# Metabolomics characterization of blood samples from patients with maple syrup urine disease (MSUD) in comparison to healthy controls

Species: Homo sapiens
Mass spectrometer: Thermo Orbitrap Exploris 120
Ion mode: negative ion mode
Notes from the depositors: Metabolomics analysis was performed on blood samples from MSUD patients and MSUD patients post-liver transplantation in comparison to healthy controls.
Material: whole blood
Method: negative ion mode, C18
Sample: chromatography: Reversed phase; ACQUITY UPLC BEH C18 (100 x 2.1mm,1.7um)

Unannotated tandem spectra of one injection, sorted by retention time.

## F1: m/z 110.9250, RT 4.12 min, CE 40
dominant, 30-100%: [110.925]
intermediate, 10-30%: [57.712 68.995 89.646]

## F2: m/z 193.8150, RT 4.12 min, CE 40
dominant, 30-100%: [160.841]
intermediate, 10-30%: [158.846]
minor, 0-10%: [193.815]

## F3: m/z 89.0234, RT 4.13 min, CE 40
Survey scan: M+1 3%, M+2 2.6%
dominant, 30-100%: [89.023]
minor, 0-10%: [61.914 70.997 71.013 87.007]

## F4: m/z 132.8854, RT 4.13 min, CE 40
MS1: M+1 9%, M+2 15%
dominant, 30-100%: [92.024 132.885]
minor, 0-10%: [99.924 115.920]

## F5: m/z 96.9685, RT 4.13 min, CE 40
dominant, 30-100%: [78.958]
intermediate, 10-30%: [79.956]
minor, 0-10%: [63.932]

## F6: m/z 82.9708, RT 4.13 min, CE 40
dominant, 30-100%: [52.896 57.952 59.994 62.036 80.061]

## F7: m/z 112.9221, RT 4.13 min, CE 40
dominant, 30-100%: [102.988 112.922]
intermediate, 10-30%: [86.992 97.930]

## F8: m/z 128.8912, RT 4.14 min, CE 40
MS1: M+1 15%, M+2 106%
dominant, 30-100%: [128.891]
minor, 0-10%: [62.946 79.992 88.039 102.988]

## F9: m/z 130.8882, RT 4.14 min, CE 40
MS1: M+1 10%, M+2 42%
dominant, 30-100%: [130.888]
minor, 0-10%: [102.988 115.919]

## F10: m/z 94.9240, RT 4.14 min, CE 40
dominant, 30-100%: [78.958 94.924]
intermediate, 10-30%: [79.957]

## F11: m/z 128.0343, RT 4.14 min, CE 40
dominant, 30-100%: [128.034]
intermediate, 10-30%: [51.070 106.455]

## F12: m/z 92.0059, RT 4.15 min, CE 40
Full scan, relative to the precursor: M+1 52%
dominant, 30-100%: [72.316 78.200 83.310]

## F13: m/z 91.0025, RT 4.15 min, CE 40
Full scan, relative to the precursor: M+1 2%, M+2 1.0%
dominant, 30-100%: [60.376]

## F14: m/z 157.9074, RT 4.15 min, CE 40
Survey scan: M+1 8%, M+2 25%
dominant, 30-100%: [102.988 130.983]
intermediate, 10-30%: [61.987 70.998 86.993 114.988 157.907]
minor, 0-10%: [125.872 131.984]

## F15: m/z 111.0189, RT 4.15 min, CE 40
dominant, 30-100%: [111.019]
intermediate, 10-30%: [53.874 97.991]

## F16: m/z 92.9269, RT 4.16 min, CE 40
dominant, 30-100%: [92.927]
minor, 0-10%: [75.935]

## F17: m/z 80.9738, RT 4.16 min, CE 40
dominant, 30-100%: [57.569 63.868]

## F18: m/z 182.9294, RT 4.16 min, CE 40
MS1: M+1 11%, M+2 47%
dominant, 30-100%: [61.987 182.929]
minor, 0-10%: [146.969]

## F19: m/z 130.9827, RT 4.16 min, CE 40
dominant, 30-100%: [102.988]
intermediate, 10-30%: [104.985 115.920]

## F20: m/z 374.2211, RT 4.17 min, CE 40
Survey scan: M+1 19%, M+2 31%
dominant, 30-100%: [374.222]
intermediate, 10-30%: [303.094]
minor, 0-10%: [55.553 195.267]

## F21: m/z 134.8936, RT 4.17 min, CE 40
dominant, 30-100%: [134.894]
intermediate, 10-30%: [92.024]
minor, 0-10%: [99.925]

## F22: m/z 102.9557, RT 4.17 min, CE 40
dominant, 30-100%: [60.333 92.959]

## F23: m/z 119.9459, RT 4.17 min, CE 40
dominant, 30-100%: [61.987 92.959]
intermediate, 10-30%: [61.870 76.964]
minor, 0-10%: [59.455 104.190]

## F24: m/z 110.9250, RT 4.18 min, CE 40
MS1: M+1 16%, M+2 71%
dominant, 30-100%: [110.925]
intermediate, 10-30%: [91.142]

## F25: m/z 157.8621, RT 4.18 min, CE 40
dominant, 30-100%: [102.988 130.983]
intermediate, 10-30%: [61.987 70.998 86.993 114.988 157.863]
minor, 0-10%: [125.872 127.869 131.984]

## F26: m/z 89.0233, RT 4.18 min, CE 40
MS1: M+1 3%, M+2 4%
dominant, 30-100%: [89.023]
minor, 0-10%: [71.013 87.008]

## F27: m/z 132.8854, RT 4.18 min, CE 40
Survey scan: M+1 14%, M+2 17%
dominant, 30-100%: [132.886]
intermediate, 10-30%: [92.024]
minor, 0-10%: [99.924 115.921]

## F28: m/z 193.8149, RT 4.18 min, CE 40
dominant, 30-100%: [160.841]
minor, 0-10%: [158.846 193.815]

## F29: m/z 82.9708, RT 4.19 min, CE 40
dominant, 30-100%: [53.030 53.919 58.090]

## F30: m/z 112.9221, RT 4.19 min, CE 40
dominant, 30-100%: [112.922]
intermediate, 10-30%: [51.550 54.803 58.484 60.384 102.988 110.415]

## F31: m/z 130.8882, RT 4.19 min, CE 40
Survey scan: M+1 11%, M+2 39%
dominant, 30-100%: [130.888]
minor, 0-10%: [64.027 102.988]

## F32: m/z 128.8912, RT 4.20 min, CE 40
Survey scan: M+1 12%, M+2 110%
dominant, 30-100%: [128.891]
minor, 0-10%: [102.314 102.987]

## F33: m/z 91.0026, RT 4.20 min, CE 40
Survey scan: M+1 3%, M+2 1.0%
dominant, 30-100%: [90.538 90.588]

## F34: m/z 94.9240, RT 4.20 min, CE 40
dominant, 30-100%: [78.958 94.924]
intermediate, 10-30%: [79.956]

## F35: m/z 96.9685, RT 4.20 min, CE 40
dominant, 30-100%: [78.958]
minor, 0-10%: [79.956]

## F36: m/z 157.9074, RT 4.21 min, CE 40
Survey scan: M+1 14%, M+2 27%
dominant, 30-100%: [102.988 130.983]
intermediate, 10-30%: [61.987 70.998 86.993 114.988 157.907]
minor, 0-10%: [125.872 131.984]

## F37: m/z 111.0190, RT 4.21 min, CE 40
dominant, 30-100%: [110.925 111.019]

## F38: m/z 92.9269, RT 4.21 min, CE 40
dominant, 30-100%: [92.927]
minor, 0-10%: [80.124]

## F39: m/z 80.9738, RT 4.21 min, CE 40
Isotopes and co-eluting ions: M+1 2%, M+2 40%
dominant, 30-100%: [56.357]

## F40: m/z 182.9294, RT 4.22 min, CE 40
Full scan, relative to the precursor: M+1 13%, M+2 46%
dominant, 30-100%: [61.987 182.929]
minor, 0-10%: [146.970]

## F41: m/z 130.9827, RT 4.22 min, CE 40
dominant, 30-100%: [102.987 103.988 115.919]
intermediate, 10-30%: [53.014]

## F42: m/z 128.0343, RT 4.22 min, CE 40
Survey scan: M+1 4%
dominant, 30-100%: [128.034]
intermediate, 10-30%: [58.953 83.551]

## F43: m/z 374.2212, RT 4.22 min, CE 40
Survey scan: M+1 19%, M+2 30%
dominant, 30-100%: [374.224]
intermediate, 10-30%: [58.075 59.561 63.356 76.607 225.447 303.114]

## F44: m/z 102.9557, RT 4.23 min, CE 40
dominant, 30-100%: [84.934 92.958]

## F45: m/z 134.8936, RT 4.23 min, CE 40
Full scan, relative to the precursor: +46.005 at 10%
dominant, 30-100%: [134.894]
intermediate, 10-30%: [92.024]
minor, 0-10%: [77.965 99.925]

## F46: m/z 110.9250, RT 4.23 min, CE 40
dominant, 30-100%: [110.925]
intermediate, 10-30%: [80.144]

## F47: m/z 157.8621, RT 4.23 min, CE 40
dominant, 30-100%: [61.987 130.983]
intermediate, 10-30%: [70.998 86.993 102.988 114.988 157.863]
minor, 0-10%: [125.872 127.869 131.984]

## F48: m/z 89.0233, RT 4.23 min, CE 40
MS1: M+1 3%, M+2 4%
dominant, 30-100%: [89.023]
minor, 0-10%: [71.013 87.007]

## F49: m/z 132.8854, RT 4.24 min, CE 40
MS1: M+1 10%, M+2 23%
dominant, 30-100%: [132.885]
intermediate, 10-30%: [92.024]
minor, 0-10%: [99.924 107.036 115.919]

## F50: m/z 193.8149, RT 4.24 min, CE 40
dominant, 30-100%: [160.841]
minor, 0-10%: [158.846 193.815]

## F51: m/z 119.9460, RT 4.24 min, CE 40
dominant, 30-100%: [61.987 92.959]
intermediate, 10-30%: [76.964]
minor, 0-10%: [80.137]

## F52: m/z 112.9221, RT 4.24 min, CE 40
dominant, 30-100%: [112.922]
intermediate, 10-30%: [76.485 102.987]

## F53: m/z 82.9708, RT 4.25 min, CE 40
dominant, 30-100%: [50.392 56.370]

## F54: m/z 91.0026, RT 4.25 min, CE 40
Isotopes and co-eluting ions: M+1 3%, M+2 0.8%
dominant, 30-100%: [63.760 64.284 80.055]

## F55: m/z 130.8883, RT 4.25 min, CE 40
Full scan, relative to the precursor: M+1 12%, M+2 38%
dominant, 30-100%: [130.888]
minor, 0-10%: [86.993 102.988]

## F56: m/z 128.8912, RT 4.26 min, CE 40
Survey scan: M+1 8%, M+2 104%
dominant, 30-100%: [128.891]
minor, 0-10%: [85.028 89.458 102.988]

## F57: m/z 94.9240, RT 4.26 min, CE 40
dominant, 30-100%: [78.958 94.924]
intermediate, 10-30%: [79.956]
minor, 0-10%: [84.047]

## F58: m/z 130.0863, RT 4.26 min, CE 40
dominant, 30-100%: [102.988 130.087]

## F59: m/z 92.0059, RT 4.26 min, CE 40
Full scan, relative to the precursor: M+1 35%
dominant, 30-100%: [52.104]

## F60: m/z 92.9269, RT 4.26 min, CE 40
dominant, 30-100%: [92.927]
minor, 0-10%: [84.679 91.300]
